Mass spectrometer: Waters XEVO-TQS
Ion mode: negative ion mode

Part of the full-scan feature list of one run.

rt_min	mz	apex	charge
4.35	88.918	1.2e6	-
4.35	123.491	1.0e6	-
4.35	284.438	1.0e6	-
4.35	136.104	8.9e5	-
4.39	498.503	2.2e6	-
4.39	218.243	1.4e6	-
4.39	499.079	1.4e6	-
4.39	157.167	1.3e6	-
4.39	232.007	1.3e6	-
4.39	116.704	1.2e6	-
4.39	175.093	1.2e6	-
4.39	217.859	9.6e5	-
4.39	170.804	9.3e5	-
4.44	268.818	2.0e6	-
4.44	268.882	1.7e6	-
4.44	231.623	1.4e6	-
4.44	231.879	1.3e6	-
4.44	157.039	1.2e6	-
4.44	120.482	1.2e6	-
4.44	299.034	1.2e6	-
4.44	115.232	1.1e6	-
4.44	269.074	8.7e5	-
4.48	231.943	1.8e6	-
4.48	136.808	1.7e6	-
4.48	217.667	1.6e6	-
4.48	168.883	1.2e6	-
4.48	399.027	1.1e6	-
4.52	217.987	1.9e6	-
4.52	265.297	1.7e6	-
4.52	171.380	1.6e6	-
4.52	398.707	1.3e6	-
4.52	146.475	1.3e6	-
4.52	165.618	1.1e6	-
4.52	264.977	1.0e6	-
4.57	479.235	2.1e6	-
4.57	155.054	1.6e6	-
4.57	398.643	1.5e6	-
4.57	255.822	1.5e6	-
4.57	123.939	1.4e6	-
4.57	127.973	1.4e6	-
4.61	283.670	1.7e6	-
4.61	282.582	1.3e6	-
4.61	299.226	9.9e5	-
4.61	144.042	8.9e5	-
4.61	293.017	8.2e5	-
4.66	256.398	2.0e6	-
4.66	478.851	1.7e6	-
4.66	95.000	1.6e6	-
4.66	217.923	1.5e6	-
4.66	265.233	1.2e6	-
4.66	253.197	1.1e6	-
4.66	298.778	1.1e6	-
4.66	298.522	1.1e6	-
4.66	175.157	9.2e5	-
4.70	146.859	2.3e6	-
4.70	172.660	1.9e6	-
4.70	298.586	1.8e6	-
4.70	159.024	1.4e6	-
4.70	119.009	1.3e6	-
4.70	165.490	1.2e6	-
4.74	135.975	1.7e6	-
4.74	94.744	1.6e6	-
4.74	253.069	1.5e6	-
4.74	168.691	1.4e6	-
4.74	399.155	1.3e6	-
4.74	156.975	1.2e6	-
4.74	136.680	1.0e6	-
4.74	173.300	1.0e6	-
4.74	220.996	7.3e5	-
4.79	171.508	2.3e6	-
4.79	117.089	2.0e6	-
4.79	116.576	1.6e6	-
4.79	479.491	1.5e6	-
4.79	125.924	1.4e6	-
4.79	451.006	1.2e6	-
4.79	137.128	1.2e6	-
4.79	221.124	9.9e5	-
4.79	135.847	9.8e5	-
4.83	499.015	1.7e6	-
4.83	89.046	1.5e6	-
4.83	158.639	1.5e6	-
4.83	298.458	1.2e6	-
4.83	137.192	1.2e6	-
4.83	232.007	9.5e5	-
4.83	174.709	9.1e5	-
4.88	451.198	1.8e6	-
4.88	158.896	1.8e6	-
4.88	256.334	1.6e6	-
4.88	123.683	1.4e6	-
4.88	284.502	1.4e6	-
4.88	172.276	1.4e6	-
4.88	154.990	1.2e6	-
4.88	498.695	1.1e6	-
4.88	268.818	1.0e6	-
4.88	451.582	1.0e6	-
4.88	128.229	9.0e5	-
4.92	127.909	2.0e6	-
4.92	172.212	1.9e6	-
4.92	146.603	1.9e6	-
4.92	128.101	1.7e6	-
4.92	158.768	1.5e6	-
4.92	398.835	1.5e6	-
4.92	218.307	9.1e5	-
4.96	499.143	2.1e6	-
4.96	128.037	1.5e6	-
4.96	299.098	1.5e6	-
4.96	94.552	1.3e6	-
4.96	143.978	1.1e6	-
4.96	95.192	1.1e6	-
4.96	479.619	1.1e6	-
4.96	265.361	1.0e6	-
4.96	218.243	1.0e6	-
4.96	298.714	8.5e5	-
5.01	299.162	1.9e6	-
5.01	114.528	1.9e6	-
5.01	158.960	1.8e6	-
5.01	173.236	1.8e6	-
5.01	298.650	1.5e6	-
5.01	115.296	1.2e6	-
5.01	450.878	1.1e6	-
5.01	232.071	1.1e6	-
5.05	114.464	1.9e6	-
5.05	217.603	1.7e6	-
5.09	266.769	1.8e6	-
5.09	217.475	1.7e6	-
5.09	264.913	1.5e6	-
5.09	479.299	1.4e6	-
5.09	88.854	1.1e6	-
5.09	143.914	9.6e5	-
5.09	128.165	9.4e5	-
5.09	196.732	8.1e5	-
5.14	159.088	1.9e6	-
5.14	498.887	1.7e6	-
5.14	399.219	1.6e6	-
5.14	217.667	1.1e6	-
5.14	60.171	9.0e5	-
5.14	143.786	8.1e5	-
5.18	283.798	1.6e6	-
5.18	478.723	1.6e6	-
5.18	60.107	1.5e6	-
5.18	256.078	1.5e6	-
5.18	136.936	1.5e6	-
5.18	283.670	1.4e6	-
5.18	118.817	1.3e6	-
5.18	325.153	1.2e6	-
5.18	174.581	1.1e6	-
5.18	127.781	9.4e5	-
5.23	119.073	2.0e6	-
5.23	284.438	1.1e6	-
5.27	137.064	2.2e6	-
5.27	255.758	1.8e6	-
5.27	479.427	1.5e6	-
5.27	127.845	1.4e6	-
5.27	196.796	1.0e6	-
5.27	122.211	9.3e5	-
5.31	146.795	1.8e6	-
5.31	217.539	1.4e6	-
5.31	499.015	1.2e6	-
5.31	136.104	1.0e6	-
5.36	180.215	1.8e6	-
5.36	478.787	1.6e6	-
5.36	451.134	1.6e6	-
5.36	200.701	1.6e6	-
5.36	284.310	1.0e6	-
5.36	166.322	8.6e5	-
5.36	175.221	8.2e5	-
5.40	123.683	1.3e6	-
5.40	172.532	9.4e5	-
5.45	218.115	1.6e6	-
5.45	121.442	1.6e6	-
5.45	479.235	1.5e6	-
5.45	284.118	1.5e6	-
5.45	196.860	1.2e6	-
5.45	151.405	1.0e6	-
5.45	195.196	1.0e6	-
5.45	141.417	9.3e5	-
5.45	299.162	9.1e5	-
5.45	136.488	6.8e5	-
5.49	136.040	1.1e6	-
5.53	166.130	2.2e6	-
5.53	172.724	2.1e6	-
5.53	151.341	2.1e6	-
5.53	299.098	1.8e6	-
5.53	218.179	1.7e6	-
5.53	123.747	1.6e6	-
5.53	498.695	1.5e6	-
5.53	216.322	8.8e5	-
5.58	174.773	2.0e6	-
5.58	256.462	1.9e6	-
5.58	498.439	1.8e6	-
5.58	451.262	1.5e6	-
5.58	298.842	1.2e6	-
5.58	265.041	1.2e6	-
5.58	121.954	1.2e6	-
5.58	451.070	1.2e6	-
5.58	196.924	1.1e6	-
5.62	118.689	2.0e6	-
5.62	217.923	1.9e6	-
5.62	119.137	1.7e6	-
5.62	119.201	1.7e6	-
